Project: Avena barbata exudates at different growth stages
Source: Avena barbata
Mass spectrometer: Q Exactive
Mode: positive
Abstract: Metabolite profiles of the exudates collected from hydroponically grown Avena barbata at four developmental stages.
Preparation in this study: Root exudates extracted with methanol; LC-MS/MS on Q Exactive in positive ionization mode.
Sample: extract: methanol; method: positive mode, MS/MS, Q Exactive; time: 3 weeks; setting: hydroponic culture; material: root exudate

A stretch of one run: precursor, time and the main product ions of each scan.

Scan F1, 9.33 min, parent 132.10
> mass:56.0507; height:57
> mass:60.0455; height:75
> mass:74.0611; height:1000
> mass:132.1026; height:255

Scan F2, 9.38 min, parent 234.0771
> mass:88.0227; height:50
> mass:112.0739; height:179
> mass:144.9935; height:719
> mass:173.0815; height:58
> mass:217.1083; height:190
> mass:234.0779; height:1000

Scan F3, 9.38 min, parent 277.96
> mass:104.9931; height:1000
> mass:149.0240; height:285
> mass:157.0501; height:137

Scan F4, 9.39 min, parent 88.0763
> mass:70.0662; height:231
> mass:72.0455; height:67
> mass:72.0818; height:297
> mass:88.0766; height:1000

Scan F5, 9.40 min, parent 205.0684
> mass:72.0818; height:846
> mass:116.0537; height:90
> mass:119.9793; height:137
> mass:142.0355; height:415
> mass:149.0240; height:578
> mass:160.0460; height:72
> mass:163.9690; height:635
> mass:170.0814; height:102
> mass:181.9795; height:390
> mass:205.0689; height:1000

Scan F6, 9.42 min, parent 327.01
> mass:98.9851; height:1000
> mass:174.9930; height:563
> mass:251.0013; height:235

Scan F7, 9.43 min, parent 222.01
> mass:98.9762; height:742
> mass:116.9867; height:735
> mass:134.9971; height:592
> mass:140.0025; height:512
> mass:149.0244; height:91
> mass:153.0077; height:79
> mass:158.0132; height:1000
> mass:176.0239; height:120
> mass:180.9792; height:238
> mass:198.9895; height:205

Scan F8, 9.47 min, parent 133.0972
> mass:56.0506; height:73
> mass:60.0455; height:82
> mass:74.0611; height:1000
> mass:86.0974; height:43
> mass:88.0225; height:77
> mass:88.0765; height:94
> mass:116.0712; height:103
> mass:133.0975; height:173

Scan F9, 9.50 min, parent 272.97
> mass:75.0763; height:33
> mass:82.0750; height:33
> mass:93.8621; height:38
> mass:98.9762; height:69
> mass:182.0458; height:33
> mass:195.8078; height:34
> mass:272.9707; height:1000

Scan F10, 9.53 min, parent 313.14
> mass:91.0551; height:1000
> mass:92.0584; height:54
> mass:149.0240; height:553
> mass:205.0865; height:54
> mass:272.9698; height:113
> mass:289.9516; height:360
> mass:307.9623; height:142

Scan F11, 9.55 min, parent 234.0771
> mass:88.0224; height:41
> mass:112.0740; height:160
> mass:144.9936; height:708
> mass:173.0817; height:57
> mass:217.1080; height:199
> mass:234.0780; height:1000

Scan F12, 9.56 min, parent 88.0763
> mass:70.0662; height:258
> mass:72.0455; height:68
> mass:72.0818; height:315
> mass:88.0766; height:1000

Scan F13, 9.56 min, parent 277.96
> mass:104.9931; height:1000
> mass:149.0240; height:358
> mass:157.0500; height:162

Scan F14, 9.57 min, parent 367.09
> mass:59.0616; height:1000
> mass:60.0568; height:130
> mass:309.0422; height:101

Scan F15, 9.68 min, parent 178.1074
> mass:74.0610; height:33
> mass:88.0226; height:131
> mass:88.0766; height:35
> mass:114.0917; height:64
> mass:132.1026; height:756
> mass:149.0239; height:75
> mass:178.1082; height:1000

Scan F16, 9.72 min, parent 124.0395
> mass:80.0504; height:35
> mass:101.0091; height:77
> mass:111.0213; height:111
> mass:119.0197; height:620
> mass:120.0204; height:52
> mass:124.0400; height:1000

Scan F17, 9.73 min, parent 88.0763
> mass:70.0662; height:231
> mass:72.0454; height:75
> mass:72.0818; height:329
> mass:88.0766; height:1000

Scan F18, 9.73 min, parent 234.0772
> mass:88.0227; height:54
> mass:112.0740; height:236
> mass:144.9936; height:702
> mass:173.0821; height:29
> mass:216.1599; height:39
> mass:217.1080; height:263
> mass:234.0783; height:1000

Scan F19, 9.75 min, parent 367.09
> mass:59.0615; height:1000
> mass:60.0568; height:115
> mass:309.0423; height:115

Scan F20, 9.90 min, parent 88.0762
> mass:70.0662; height:260
> mass:72.0455; height:78
> mass:72.0818; height:387
> mass:88.0767; height:1000

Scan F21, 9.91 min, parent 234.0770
> mass:86.0610; height:51
> mass:88.0225; height:37
> mass:112.0741; height:186
> mass:144.9936; height:671
> mass:171.0276; height:33
> mass:198.0771; height:58
> mass:217.1078; height:152
> mass:234.0780; height:1000

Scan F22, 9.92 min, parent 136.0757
> mass:89.0801; height:37
> mass:91.0552; height:823
> mass:118.0658; height:63
> mass:119.0499; height:570
> mass:120.0535; height:37
> mass:136.0763; height:1000

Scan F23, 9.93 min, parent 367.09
> mass:59.0616; height:1000
> mass:60.0567; height:79
> mass:303.1068; height:42
> mass:309.0417; height:111

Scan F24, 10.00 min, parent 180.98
> mass:98.9762; height:872
> mass:116.9866; height:1000
> mass:123.0446; height:118
> mass:134.9970; height:871
> mass:136.0762; height:527
> mass:140.0023; height:99
> mass:147.0445; height:78
> mass:153.0076; height:98
> mass:158.0130; height:144
> mass:165.0553; height:402

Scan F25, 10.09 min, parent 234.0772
> mass:88.0225; height:36
> mass:112.0741; height:151
> mass:144.9936; height:684
> mass:171.0270; height:40
> mass:173.0818; height:37
> mass:217.1082; height:132
> mass:234.0780; height:1000

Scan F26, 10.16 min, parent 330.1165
> mass:59.0615; height:72
> mass:98.9850; height:180
> mass:113.0218; height:29
> mass:150.0533; height:35
> mass:152.0687; height:106
> mass:174.9928; height:54
> mass:176.9897; height:43
> mass:185.0427; height:32
> mass:201.0378; height:42
> mass:330.1171; height:1000

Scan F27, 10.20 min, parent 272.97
> mass:98.9763; height:28
> mass:210.0515; height:30
> mass:233.0649; height:35
> mass:272.9705; height:1000

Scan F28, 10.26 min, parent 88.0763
> mass:70.0662; height:245
> mass:72.0454; height:82
> mass:72.0818; height:346
> mass:88.0766; height:1000

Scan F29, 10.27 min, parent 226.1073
> mass:60.0455; height:1000
> mass:90.0557; height:113
> mass:107.0497; height:72
> mass:226.1085; height:386

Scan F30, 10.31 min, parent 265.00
> mass:223.9776; height:450
> mass:241.9883; height:1000
> mass:256.0040; height:338

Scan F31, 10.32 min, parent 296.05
> mass:80.9489; height:84
> mass:88.0767; height:220
> mass:184.0199; height:1000
> mass:240.0822; height:576
> mass:250.9886; height:384
> mass:269.0355; height:226

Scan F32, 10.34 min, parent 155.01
> mass:57.0346; height:108
> mass:95.0612; height:196
> mass:98.9850; height:1000
> mass:131.9619; height:299
> mass:149.9726; height:414
> mass:155.0109; height:260

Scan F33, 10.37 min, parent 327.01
> mass:98.9850; height:1000
> mass:174.9928; height:558
> mass:251.0007; height:229

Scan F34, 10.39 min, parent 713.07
> mass:177.0441; height:591
> mass:179.0412; height:649
> mass:181.0384; height:180
> mass:283.0509; height:368
> mass:285.0478; height:1000
> mass:287.0450; height:539
> mass:336.0543; height:177
> mass:338.0515; height:609
> mass:340.0483; height:520
> mass:342.0450; height:102

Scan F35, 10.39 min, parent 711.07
> mass:177.0440; height:521
> mass:179.0410; height:382
> mass:230.0469; height:78
> mass:283.0505; height:691
> mass:285.0476; height:1000
> mass:287.0447; height:204
> mass:336.0539; height:412
> mass:338.0507; height:920
> mass:340.0480; height:366
> mass:391.0543; height:120

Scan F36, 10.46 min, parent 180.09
> mass:73.0294; height:45
> mass:85.0295; height:77
> mass:98.9762; height:877
> mass:116.9866; height:1000
> mass:134.9970; height:842
> mass:140.0028; height:78
> mass:153.0076; height:104
> mass:158.0130; height:152
> mass:180.0866; height:56

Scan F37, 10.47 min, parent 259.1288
> mass:96.0816; height:125
> mass:112.1001; height:86
> mass:114.0556; height:41
> mass:116.0708; height:92
> mass:141.1393; height:61
> mass:144.0662; height:96
> mass:146.0815; height:223
> mass:184.0977; height:82
> mass:215.1396; height:68
> mass:259.1298; height:1000

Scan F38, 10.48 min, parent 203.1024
> mass:106.0507; height:34
> mass:116.0710; height:79
> mass:128.0711; height:39
> mass:131.0821; height:188
> mass:140.0712; height:52
> mass:157.0504; height:45
> mass:158.0817; height:184
> mass:159.0765; height:33
> mass:186.0768; height:210
> mass:203.1034; height:1000

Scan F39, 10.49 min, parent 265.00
> mass:223.9777; height:436
> mass:241.9883; height:1000
> mass:256.0040; height:306

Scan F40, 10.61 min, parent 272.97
> mass:86.1105; height:24
> mass:140.9209; height:25
> mass:153.1814; height:26
> mass:213.8208; height:27
> mass:255.0988; height:40
> mass:272.9708; height:1000

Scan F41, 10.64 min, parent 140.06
> mass:56.9659; height:81
> mass:71.9529; height:41
> mass:85.0770; height:110
> mass:98.0721; height:65
> mass:98.9762; height:849
> mass:112.0876; height:221
> mass:113.0465; height:50
> mass:116.9866; height:1000
> mass:134.9970; height:875
> mass:140.0574; height:246

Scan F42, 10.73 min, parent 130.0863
> mass:70.0662; height:1000
> mass:71.0502; height:707
> mass:74.0974; height:56
> mass:87.0675; height:176
> mass:88.0766; height:475
> mass:89.9072; height:46
> mass:112.0765; height:52
> mass:130.0868; height:101

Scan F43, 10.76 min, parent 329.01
> mass:98.9850; height:1000
> mass:174.9928; height:389
> mass:176.9897; height:171
> mass:247.0046; height:46
> mass:251.0010; height:92
> mass:252.9982; height:151

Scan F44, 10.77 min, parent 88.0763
> mass:70.0662; height:242
> mass:71.0502; height:16
> mass:72.0455; height:71
> mass:72.0818; height:246
> mass:88.0766; height:1000

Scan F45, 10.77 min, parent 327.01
> mass:98.9850; height:1000
> mass:174.9928; height:684
> mass:251.0011; height:265
> mass:327.0084; height:40

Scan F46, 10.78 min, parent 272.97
> mass:51.9205; height:19
> mass:112.1042; height:23
> mass:231.0650; height:42
> mass:272.9707; height:1000

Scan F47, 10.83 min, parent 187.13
> mass:83.0864; height:104
> mass:88.0225; height:780
> mass:104.9931; height:609
> mass:116.0712; height:39
> mass:142.0691; height:39
> mass:187.1270; height:1000

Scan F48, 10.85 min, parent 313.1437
> mass:89.0608; height:61
> mass:91.0551; height:1000
> mass:92.0586; height:40
> mass:135.0655; height:54
> mass:149.0240; height:509
> mass:205.0868; height:43
> mass:272.9707; height:144
> mass:289.9515; height:107
> mass:307.9620; height:51

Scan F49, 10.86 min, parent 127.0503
> mass:81.0457; height:1000
> mass:85.0770; height:182
> mass:127.0510; height:464

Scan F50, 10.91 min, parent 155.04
> mass:69.9621; height:63
> mass:95.0612; height:114
> mass:131.9619; height:639
> mass:149.9725; height:1000
> mass:155.0431; height:60

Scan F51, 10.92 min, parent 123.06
> mass:56.0506; height:446
> mass:57.0346; height:168
> mass:74.0610; height:48
> mass:87.0451; height:41
> mass:104.0714; height:1000
> mass:105.0746; height:64
> mass:106.0295; height:78
> mass:119.0196; height:206

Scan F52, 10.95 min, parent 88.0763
> mass:70.0662; height:237
> mass:72.0455; height:73
> mass:72.0818; height:258
> mass:88.0767; height:1000

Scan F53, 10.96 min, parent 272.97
> mass:59.0024; height:19
> mass:70.9509; height:19
> mass:78.0238; height:23
> mass:152.0483; height:26
> mass:168.1276; height:21
> mass:272.9707; height:1000

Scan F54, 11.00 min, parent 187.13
> mass:83.0866; height:106
> mass:88.0225; height:643
> mass:104.9932; height:647
> mass:105.0495; height:27
> mass:142.0690; height:50
> mass:164.0235; height:43
> mass:187.1271; height:1000

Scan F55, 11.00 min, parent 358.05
> mass:155.9987; height:175
> mass:169.9910; height:55
> mass:174.0089; height:75
> mass:191.1075; height:236
> mass:268.0515; height:180
> mass:314.0571; height:1000
> mass:315.0597; height:89
> mass:358.0478; height:244

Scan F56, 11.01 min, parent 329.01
> mass:98.9850; height:1000
> mass:174.9929; height:361
> mass:176.9897; height:189
> mass:251.0015; height:74
> mass:252.9980; height:121
> mass:257.0723; height:108
> mass:283.0878; height:175
> mass:301.0987; height:119

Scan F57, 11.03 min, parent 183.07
> mass:98.9762; height:838
> mass:101.9508; height:929
> mass:105.0344; height:647
> mass:112.0378; height:876
> mass:116.9867; height:739
> mass:117.9899; height:658
> mass:134.9970; height:947
> mass:137.9715; height:651
> mass:142.0353; height:1000
> mass:160.0463; height:968

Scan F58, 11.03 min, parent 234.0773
> mass:88.0226; height:31
> mass:112.0740; height:173
> mass:144.9936; height:699
> mass:171.0275; height:64
> mass:173.0814; height:42
> mass:174.0768; height:429
> mass:175.0801; height:63
> mass:217.1080; height:164
> mass:234.0780; height:1000

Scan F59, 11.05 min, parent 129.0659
> mass:83.0613; height:1000
> mass:87.0674; height:170
> mass:129.0664; height:542

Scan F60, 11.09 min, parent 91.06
> mass:72.0819; height:1000
> mass:73.0489; height:114
> mass:73.0852; height:843
> mass:74.0973; height:214
